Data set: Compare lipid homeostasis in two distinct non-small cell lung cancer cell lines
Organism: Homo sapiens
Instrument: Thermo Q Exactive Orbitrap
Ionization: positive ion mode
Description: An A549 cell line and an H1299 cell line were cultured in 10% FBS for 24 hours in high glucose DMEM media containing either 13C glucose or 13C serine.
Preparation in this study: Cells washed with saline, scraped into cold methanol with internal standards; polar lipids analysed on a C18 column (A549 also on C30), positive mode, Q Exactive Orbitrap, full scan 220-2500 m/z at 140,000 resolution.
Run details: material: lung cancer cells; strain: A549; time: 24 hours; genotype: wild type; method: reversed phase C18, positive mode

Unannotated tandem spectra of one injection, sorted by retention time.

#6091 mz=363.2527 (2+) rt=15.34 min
55.7379 1
57.0700 91
58.2553 1
77.5796 1
99.1166 3
120.1563 1
149.0231 100
153.2572 2
167.0327 3
228.5818 1

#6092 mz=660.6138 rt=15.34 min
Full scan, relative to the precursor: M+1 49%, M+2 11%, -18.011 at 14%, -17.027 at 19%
59.0545 4
102.9805 4
153.0033 23
155.0185 24
171.0136 100
196.7844 4
201.2462 3
234.9991 4
264.2677 4
391.3059 37
470.6626 4
615.6753 4
643.5847 21
660.6201 7

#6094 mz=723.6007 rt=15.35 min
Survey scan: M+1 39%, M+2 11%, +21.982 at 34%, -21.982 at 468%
52.0037 7
61.0666 7
66.0614 6
127.0919 7
291.8872 9
298.3340 10
494.3536 11
723.5988 100

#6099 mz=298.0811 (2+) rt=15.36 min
73.0469 1
91.0569 2
226.0424 2
266.0200 2
267.9987 3
282.0504 10
283.0297 2
284.0305 19
300.0613 100

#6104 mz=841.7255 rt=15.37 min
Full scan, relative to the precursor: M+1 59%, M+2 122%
71.0854 11
81.0702 8
85.1012 8
89.0120 8
91.9911 18
95.0857 13
103.8747 8
109.1008 13
121.1009 12
151.0052 9
184.0732 17
585.4850 21
701.2576 14
841.7228 100

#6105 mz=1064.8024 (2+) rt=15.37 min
167.0549 15
223.0637 12
225.0423 30
285.0090 75
286.0098 18
299.0607 87
300.0613 22
355.0689 100
356.0703 31
357.0669 16
359.0273 84
360.0276 24
361.0256 11
429.0876 15

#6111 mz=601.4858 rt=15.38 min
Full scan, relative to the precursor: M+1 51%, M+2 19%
71.0852 8
121.0876 10
197.0108 10
198.9903 10
213.0064 31
214.9849 34
217.2179 8
229.0006 100
232.9975 13
247.0125 19
281.1017 9
384.3176 9
412.3464 14
601.4814 45

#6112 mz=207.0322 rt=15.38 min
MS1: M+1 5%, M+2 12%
60.0555 100
64.9772 29
95.0853 43
207.0312 62

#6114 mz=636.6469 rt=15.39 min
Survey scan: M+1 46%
91.9913 8
221.7853 4
252.2683 10
264.2680 100
265.2725 9
266.2756 6
268.2812 6
282.2777 8
336.7378 4
589.3014 5

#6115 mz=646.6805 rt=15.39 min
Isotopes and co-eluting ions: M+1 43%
102.9056 13
262.3002 16
264.2677 100
272.2935 35
274.3008 73
276.3080 62
282.2791 17
356.2455 18
524.5884 14

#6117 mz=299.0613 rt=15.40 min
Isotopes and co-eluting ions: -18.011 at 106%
57.9022 4
73.0463 5
91.0574 11
166.0992 5
227.0405 9
267.0170 12
268.9979 12
281.0594 8
283.0490 53
285.0276 100
299.0618 21

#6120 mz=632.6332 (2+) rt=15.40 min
60.0438 2
65.8389 2
82.0651 3
97.1011 2
157.2603 2
252.2680 12
264.2679 100
282.2791 14
317.7125 3
483.3415 3
568.1583 3
648.0959 2

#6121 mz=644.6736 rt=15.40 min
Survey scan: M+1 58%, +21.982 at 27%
97.1181 8
252.2687 9
262.3003 8
264.2679 100
270.2886 30
272.2951 80
274.3015 90
276.3075 61
282.2775 19
290.3072 10
390.4048 8
395.9429 8
636.1797 9

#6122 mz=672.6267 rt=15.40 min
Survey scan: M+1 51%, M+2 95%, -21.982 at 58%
83.0395 6
91.9977 6
232.8017 6
272.2955 13
274.3017 14
275.0340 6
276.3086 8
283.2639 16
311.2934 10
354.3242 7
356.0548 7
367.7528 6
672.6256 100

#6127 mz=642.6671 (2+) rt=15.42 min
171.0138 9
174.4203 10
262.3002 17
264.2677 84
268.2810 17
270.2880 77
272.2953 88
274.3011 100
282.2776 15
288.2984 15
290.3050 18
292.3102 14
515.5775 9
642.6683 10

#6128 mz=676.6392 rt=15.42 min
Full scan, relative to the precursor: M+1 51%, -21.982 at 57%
54.0240 4
272.2945 4
274.3012 11
276.3076 8
609.0720 5
676.6376 100

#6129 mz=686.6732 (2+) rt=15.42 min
97.4429 6
105.0698 38
117.0697 7
123.1152 6
170.9749 6
174.1711 7
278.4313 7
384.3265 16
385.3278 25
386.3402 28
387.3443 33
401.3489 9
570.6423 7
686.6727 100

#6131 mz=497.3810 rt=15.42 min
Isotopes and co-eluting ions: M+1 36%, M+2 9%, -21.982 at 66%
79.1078 25
133.8293 32
177.8076 30
265.0222 35
497.3783 100

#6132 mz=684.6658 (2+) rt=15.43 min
53.2343 3
53.8432 4
76.7374 5
77.5326 5
87.3820 4
89.0063 4
110.2427 4
135.4936 4
215.5312 4
384.3247 4
483.4149 5
569.4033 7
600.0327 5
684.6646 100

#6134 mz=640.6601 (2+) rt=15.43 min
169.0344 15
185.0296 23
252.2682 13
260.2943 9
264.2682 98
265.2708 14
266.2746 14
268.2813 23
270.2882 64
271.2918 10
272.2953 100
282.2791 13
288.2974 9
290.3063 13

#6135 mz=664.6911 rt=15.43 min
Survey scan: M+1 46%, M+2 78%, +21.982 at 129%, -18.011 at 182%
252.2684 11
262.3025 9
264.2675 100
264.3083 7
270.2875 11
272.2947 49
273.2978 9
274.3015 76
276.3085 64
278.3152 28
282.2787 17
290.3065 12
292.3123 8
496.2646 19

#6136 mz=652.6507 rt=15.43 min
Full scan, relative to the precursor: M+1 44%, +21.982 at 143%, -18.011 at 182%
82.0649 3
252.2672 10
264.2679 100
265.2719 9
266.2745 6
268.2802 3
270.2876 7
272.2951 12
274.3018 8
276.3083 6
278.3146 6
280.3202 3
282.2779 13
632.3297 2

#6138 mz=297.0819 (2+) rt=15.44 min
73.0466 2
91.0572 3
225.0424 3
265.0182 2
266.9982 4
281.0500 9
283.0297 20
299.0610 100

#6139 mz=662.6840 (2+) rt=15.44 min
171.0135 10
173.0096 7
252.2696 10
260.2950 11
264.2679 100
270.2883 29
271.2918 8
272.2952 75
274.3016 89
276.3083 70
278.3152 14
282.2778 10
290.3063 7
292.3107 13

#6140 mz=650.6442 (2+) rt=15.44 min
82.0650 2
95.0848 2
252.2681 10
264.2678 100
266.2749 2
268.2816 3
270.2879 5
272.2947 5
274.3012 6
276.3080 11
277.3112 2
278.3146 6
282.2785 12
294.3198 2

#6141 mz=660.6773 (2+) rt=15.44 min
153.0027 30
155.0187 22
171.0137 100
264.2675 55
268.2810 12
270.2879 35
272.2944 59
274.3013 84
276.3079 18
278.3153 12
282.2791 8
292.3115 10
391.3045 35
643.5818 21

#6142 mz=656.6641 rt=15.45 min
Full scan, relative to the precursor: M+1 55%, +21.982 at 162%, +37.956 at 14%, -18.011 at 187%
252.2682 11
264.2680 100
265.2713 12
266.2742 9
268.2810 14
270.2879 33
272.2950 17
274.3009 23
276.3083 16
278.3157 4
282.2791 13
365.1034 4
439.3745 7
467.4094 4

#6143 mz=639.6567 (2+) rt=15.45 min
153.0397 24
167.0189 21
169.0346 37
185.0291 51
252.2685 13
264.2675 100
265.2715 93
268.2817 17
269.2857 18
270.2883 26
271.2908 39
282.2774 14
283.2813 14
405.3203 37

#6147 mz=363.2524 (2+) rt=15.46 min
57.0700 88
69.2324 2
89.0595 2
91.9916 3
99.1167 4
116.3920 1
118.5258 1
149.0230 100
167.0335 2
171.0296 1
182.0478 1
189.2823 1
290.3346 2
356.2160 1

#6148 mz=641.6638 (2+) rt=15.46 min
144.1323 9
264.2679 96
265.2711 57
267.2788 14
268.2807 22
269.2845 39
270.2885 68
271.2923 64
272.2947 73
273.2983 100
289.3026 11
290.3032 13
291.3086 12
604.1849 13

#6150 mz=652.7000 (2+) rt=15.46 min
82.0650 2
252.2682 10
264.2678 100
265.2708 7
266.2740 7
268.2811 3
270.2873 7
272.2936 10
274.3016 8
276.3087 6
278.3142 8
280.3235 2
282.2784 11
296.3251 2

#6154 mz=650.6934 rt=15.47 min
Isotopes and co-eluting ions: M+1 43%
82.0649 3
135.1169 1
252.2676 9
264.2679 100
265.2729 2
270.2881 5
272.2945 4
274.3013 7
275.3072 1
276.3082 12
278.3150 8
280.3224 1
282.2788 11
294.3178 2

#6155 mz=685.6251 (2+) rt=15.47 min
105.0697 65
117.0694 10
122.0959 6
126.6647 4
131.0856 9
139.5925 5
215.7810 4
272.2650 4
355.2961 6
384.3246 45
386.3408 100
401.3499 20
403.3660 11
545.3036 4

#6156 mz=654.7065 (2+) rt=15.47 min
252.2674 12
264.2679 100
265.2715 5
266.2746 4
268.2812 9
270.2878 8
272.2953 12
274.3016 14
276.3099 7
278.3147 3
280.3213 3
282.2789 16
283.2808 2
290.3049 3

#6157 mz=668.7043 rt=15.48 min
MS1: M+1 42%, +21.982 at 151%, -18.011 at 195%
153.0029 12
155.0190 20
171.0138 100
172.0140 18
264.2684 90
268.2804 12
270.2883 33
272.2946 31
274.3020 36
276.3085 83
278.3145 49
280.3228 11
282.2780 13
392.3083 14

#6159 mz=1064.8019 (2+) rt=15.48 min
167.0552 16
223.0625 17
225.0424 37
285.0089 86
286.0095 20
299.0611 95
300.0617 22
355.0688 100
356.0696 36
357.0676 20
359.0274 94
360.0275 29
361.0258 17
429.0875 17

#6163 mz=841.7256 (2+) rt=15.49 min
69.0698 27
85.1011 29
95.0852 20
120.8248 22
121.4112 18
148.4972 19
156.7456 19
184.0723 34
199.7169 18
307.7383 18
344.7468 19
569.1462 20
585.4861 38
841.7249 100

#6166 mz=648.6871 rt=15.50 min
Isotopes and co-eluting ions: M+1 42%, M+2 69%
252.2673 9
264.2679 100
264.3088 7
265.2703 8
266.2755 7
268.2807 9
270.2877 11
272.2955 17
274.3016 60
276.3082 61
278.3146 22
280.3213 7
282.2785 16
294.3197 9

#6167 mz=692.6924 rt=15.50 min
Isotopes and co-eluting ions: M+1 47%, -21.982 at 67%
71.9028 8
165.1460 10
222.2021 10
252.1920 9
273.0706 12
383.0761 10
399.6808 11
692.6910 100

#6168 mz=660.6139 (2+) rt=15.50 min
153.0031 25
155.0183 22
171.0136 100
264.2680 54
268.2816 11
270.2874 33
272.2950 53
274.3015 85
276.3087 21
278.3153 10
282.2774 9
292.3109 11
391.3053 30
643.5869 33

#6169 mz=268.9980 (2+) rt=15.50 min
62.9816 4
95.0852 1
104.9921 100
181.0844 1
186.9952 7
287.0065 2

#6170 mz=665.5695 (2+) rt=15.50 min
100.1118 96
264.2682 97
265.2711 54
272.2953 37
273.2996 33
274.3002 47
275.3044 40
276.3087 35
277.3119 34
381.3829 87
383.3978 100
497.2751 33
647.6396 30
665.5649 51

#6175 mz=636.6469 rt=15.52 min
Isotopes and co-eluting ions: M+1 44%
81.0697 2
82.0647 2
91.9982 1
93.0696 2
120.0711 1
121.1016 2
252.2679 10
264.2680 100
265.2713 5
266.2750 5
268.2813 7
282.2787 12
352.1162 2
372.4025 2

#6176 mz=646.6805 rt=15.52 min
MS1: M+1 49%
91.9921 8
252.2676 12
262.3012 14
264.2682 100
265.2717 13
270.2884 11
272.2950 47
274.3013 64
276.3082 56
278.3154 20
282.2792 13
290.3059 6
292.3126 11
294.3183 7

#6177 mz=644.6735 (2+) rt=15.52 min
252.2684 7
260.2947 10
262.3024 7
264.2676 100
268.2800 7
270.2892 42
271.2918 6
272.2953 76
274.3017 62
276.3077 53
282.2787 14
290.3055 11
292.3120 14
391.6675 6

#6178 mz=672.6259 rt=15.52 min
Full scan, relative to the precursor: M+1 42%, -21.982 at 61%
73.0563 4
121.1007 5
220.8204 4
234.8679 4
270.2867 6
271.7388 4
272.2938 11
274.3010 14
276.3078 6
319.9785 4
672.6247 100

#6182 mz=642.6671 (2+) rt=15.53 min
91.9914 12
171.0144 12
252.2675 11
262.3012 13
264.2683 88
268.2817 19
270.2888 48
272.2936 92
274.3010 100
282.2797 14
290.3058 12
341.3038 16
482.3393 10
607.5539 13

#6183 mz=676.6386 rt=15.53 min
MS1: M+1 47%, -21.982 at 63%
81.9133 7
92.1057 7
264.2440 8
264.2682 37
274.3009 12
276.3084 19
278.3151 12
281.3507 7
676.6378 100

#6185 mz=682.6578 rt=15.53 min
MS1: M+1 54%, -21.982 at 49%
75.9391 8
100.1119 32
112.0791 8
264.2700 12
281.9672 10
365.3580 13
381.3820 46
382.3857 46
646.6281 38
682.6585 100

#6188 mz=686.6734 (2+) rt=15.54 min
91.9915 23
105.0698 72
117.0692 13
165.5614 12
174.3119 12
194.7001 15
274.3012 17
356.3016 15
379.0829 13
384.3243 33
385.3287 41
386.3381 74
387.3438 72
686.6746 100

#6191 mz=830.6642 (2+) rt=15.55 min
69.0698 12
71.0855 16
81.0697 16
83.0854 10
85.1010 16
95.0855 18
97.1009 12
109.1010 13
123.1169 7
184.0733 100
211.2483 7
308.2885 7
597.9544 9
689.6432 77

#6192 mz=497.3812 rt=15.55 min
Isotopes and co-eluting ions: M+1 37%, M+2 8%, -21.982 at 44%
85.8862 25
358.0817 42
370.9356 31
387.3306 33
483.3289 35
483.4034 37
497.3764 100

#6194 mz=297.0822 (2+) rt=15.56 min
73.0467 2
91.0572 3
225.0424 3
265.0181 2
266.9978 3
281.0500 10
283.0295 20
299.0609 100

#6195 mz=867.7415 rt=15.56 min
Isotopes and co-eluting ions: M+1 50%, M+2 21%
73.0280 38
85.8865 42
97.0713 45
184.0733 100
288.2302 47
387.3527 49
604.1252 49
867.7400 83

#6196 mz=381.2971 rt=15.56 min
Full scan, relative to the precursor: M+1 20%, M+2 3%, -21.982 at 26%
55.9432 17
122.9169 20
155.0363 21
162.0203 20
174.0692 26
381.2920 100

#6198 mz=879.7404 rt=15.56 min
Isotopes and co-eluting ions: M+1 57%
71.0856 30
91.9922 52
127.0308 33
184.0726 100
550.2903 41
625.5157 40
850.1421 41
879.7318 99

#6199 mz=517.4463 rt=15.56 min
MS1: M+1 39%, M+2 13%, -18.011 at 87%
171.0130 100
184.1561 68
296.3022 68
462.7933 81
475.4006 88

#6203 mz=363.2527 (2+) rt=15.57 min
52.4472 1
57.0700 95
61.9106 1
66.4527 1
99.1167 4
106.4992 2
119.5551 1
145.9252 1
149.0230 100
195.6425 1
226.5215 2
251.9531 2
269.1577 2
278.1127 1

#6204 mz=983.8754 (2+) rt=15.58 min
101.3388 7
105.0699 14
117.0694 9
131.0850 17
281.7327 6
355.2986 15
355.4390 7
361.0233 9
384.3245 100
401.3518 47
452.0842 7
665.5945 23
718.9648 7
776.2184 7

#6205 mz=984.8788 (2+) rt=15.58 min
102.9464 18
105.0700 28
170.1815 15
241.3793 18
328.0540 17
356.0401 17
361.0211 22
361.1741 16
384.3253 100
385.3275 50
401.3521 58
402.3557 42
498.3270 19
666.5986 25

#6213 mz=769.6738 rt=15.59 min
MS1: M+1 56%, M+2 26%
67.0875 10
184.0727 21
197.0109 29
198.9898 22
213.0065 41
214.9851 59
229.0013 100
230.9790 13
232.9963 17
247.0111 15
762.8157 14
769.6767 28

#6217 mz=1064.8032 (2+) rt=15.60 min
223.0630 14
225.0424 31
281.0498 13
285.0087 96
286.0107 23
299.0610 88
300.0612 23
355.0691 98
356.0693 36
357.0656 18
359.0270 100
360.0280 31
361.0261 20
429.0849 16

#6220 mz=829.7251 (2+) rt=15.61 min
60.6694 29
62.2493 27
62.8975 31
66.3593 41
71.0854 34
73.3431 32
77.7693 33
87.8760 33
129.6688 40
184.0732 98
205.3323 42
214.8713 47
753.9828 54
829.7197 100

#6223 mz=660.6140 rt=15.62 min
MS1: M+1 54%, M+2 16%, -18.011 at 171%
57.0701 3
153.0033 17
155.0187 14
171.0137 100
255.0192 3
264.2679 19
274.3014 4
391.3044 31
643.5878 22

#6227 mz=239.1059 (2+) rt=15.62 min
80.9478 1
88.0754 3
89.0594 2
95.0851 1
123.0804 1
128.7714 1
131.1177 11
152.0373 2
191.0838 1
192.0556 1
225.0429 3
227.0219 1
239.1054 100
241.0369 1

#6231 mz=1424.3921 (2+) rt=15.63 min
149.0443 21
167.0551 39
221.0836 15
225.0420 70
239.0944 69
274.9677 19
285.0086 43
299.0602 100
344.9755 22
355.0668 45
359.0262 69
415.0325 13
812.5449 13
842.7940 13

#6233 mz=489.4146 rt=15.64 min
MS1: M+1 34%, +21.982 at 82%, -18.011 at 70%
87.9383 50
91.9911 100
103.0758 53
223.9455 56
271.9581 56
483.4743 72

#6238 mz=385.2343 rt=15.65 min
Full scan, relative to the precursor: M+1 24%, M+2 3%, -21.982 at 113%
98.0027 5
123.0417 8
176.9319 5
287.1233 12
324.3246 31
385.2327 100

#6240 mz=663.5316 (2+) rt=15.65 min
59.4541 9
99.6477 9
100.1117 10
122.1469 9
130.5098 9
136.0612 9
215.2173 10
257.5791 8
266.6110 8
383.1377 16
439.1996 49
483.9288 11
495.2641 100
551.3290 39

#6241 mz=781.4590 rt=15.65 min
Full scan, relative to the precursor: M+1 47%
70.5625 64
81.1323 69
94.4057 76
98.6184 64
122.2294 76
183.1575 70
438.2601 100

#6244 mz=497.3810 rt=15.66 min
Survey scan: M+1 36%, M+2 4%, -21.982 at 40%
84.0168 23
307.8966 29
393.0615 40
406.0215 30
486.2366 29
497.3788 100

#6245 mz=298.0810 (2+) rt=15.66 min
73.0466 2
91.0571 2
225.0428 1
226.0431 2
266.0185 1
267.9990 3
282.0510 10
283.0303 1
284.0303 18
300.0615 100

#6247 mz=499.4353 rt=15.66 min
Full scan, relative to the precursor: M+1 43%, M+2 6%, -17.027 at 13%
72.9294 2
134.9764 2
137.0084 3
153.0029 18
155.0186 17
171.0136 100
221.1023 3
223.1169 6
239.1123 17
268.7511 2
381.1790 2
391.3050 10
475.3974 6

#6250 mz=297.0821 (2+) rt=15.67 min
73.0466 2
91.0573 3
225.0424 2
265.0190 2
266.9983 3
281.0499 9
283.0298 17
299.0609 100

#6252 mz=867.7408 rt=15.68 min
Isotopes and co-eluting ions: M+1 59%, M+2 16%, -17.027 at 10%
63.0720 14
67.0901 16
71.0855 17
91.9970 25
95.0852 20
109.1012 19
184.0731 47
465.1122 21
867.7386 100

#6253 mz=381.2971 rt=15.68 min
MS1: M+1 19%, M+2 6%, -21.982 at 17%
91.9982 33
135.1160 18
271.8679 24
381.2933 100

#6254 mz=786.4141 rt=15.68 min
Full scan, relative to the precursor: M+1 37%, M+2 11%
65.0285 26
127.0506 26
184.0732 100
213.1681 26
215.8764 30
221.1721 33
229.9740 26
344.4141 29

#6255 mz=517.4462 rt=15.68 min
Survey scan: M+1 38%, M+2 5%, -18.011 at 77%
168.1674 60
171.0132 100
355.1869 64
430.8290 73
483.3524 66

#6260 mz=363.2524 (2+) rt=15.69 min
57.0700 84
57.9839 1
67.1685 1
68.8026 1
83.3881 1
86.8102 1
88.5617 1
99.1165 3
149.0230 100
167.0332 2
199.7487 1
219.3962 1
299.5751 1

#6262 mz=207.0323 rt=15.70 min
53.9497 33
60.0557 100
64.9774 44
111.0438 42
133.1010 46
207.0324 94

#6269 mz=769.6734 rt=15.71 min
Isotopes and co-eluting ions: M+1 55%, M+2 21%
184.0738 18
197.0114 25
213.0056 49
214.9856 72
229.0007 100
278.1962 14
398.1929 13
519.6971 15
674.4724 15
769.6653 32

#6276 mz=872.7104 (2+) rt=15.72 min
77.4918 3
86.0962 6
126.4242 3
144.3474 4
162.6006 3
174.5587 4
184.0730 100
428.7701 3
476.6707 3
483.3853 3
516.2000 3
589.9935 4
597.5580 4

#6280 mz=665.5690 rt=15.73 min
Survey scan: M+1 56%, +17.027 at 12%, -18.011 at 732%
87.8923 18
89.9609 20
100.1120 96
163.1693 23
237.9905 21
354.8020 21
381.3830 100
383.3974 89
409.1427 23
647.6443 66
665.5649 58

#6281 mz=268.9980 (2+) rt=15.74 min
62.9817 4
91.9984 1
104.9921 100
181.0833 1
186.9952 7

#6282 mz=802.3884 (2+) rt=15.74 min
58.4923 58
60.7434 59
81.1312 70
82.6415 69
91.5839 64
110.4650 59
134.5019 81
184.0739 100
189.9117 75
215.4377 71
272.6780 71
354.7134 71

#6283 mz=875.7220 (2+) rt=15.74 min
81.0694 5
83.0852 8
86.0962 8
95.0852 6
97.1011 6
121.1008 10
135.1164 4
174.5515 5
184.0729 100
219.2126 4
549.4920 5
576.4994 7
604.5347 7
868.8317 4

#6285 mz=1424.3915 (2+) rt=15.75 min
149.0446 20
167.0550 53
221.0838 18
225.0423 58
239.0944 81
281.0512 11
285.0094 34
299.0610 100
344.9747 16
355.0692 54
359.0266 70
415.0332 11
418.9938 11
429.0869 14

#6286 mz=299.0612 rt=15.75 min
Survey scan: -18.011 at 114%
62.9817 9
73.0467 10
91.0572 13
91.9920 10
135.0027 10
227.0391 8
253.0419 6
268.9963 22
281.0564 9
283.0490 60
285.0278 100
299.0625 33

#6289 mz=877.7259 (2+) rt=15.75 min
77.5335 4
86.0962 10
118.4438 4
124.9996 4
184.0731 100
185.0772 6
185.6099 4
198.2123 4
292.6789 5
396.4275 4
430.1093 5
484.2602 4
770.1535 4
799.7183 5

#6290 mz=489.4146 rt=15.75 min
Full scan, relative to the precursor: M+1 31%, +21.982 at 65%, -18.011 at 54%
194.9254 77
290.3142 84
350.7578 93
439.3175 100

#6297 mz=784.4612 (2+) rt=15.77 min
57.1886 62
61.1436 69
62.2753 63
74.9634 73
77.5616 94
90.4207 85
121.1272 84
168.3716 98
253.4848 75
344.1055 83
659.9100 100
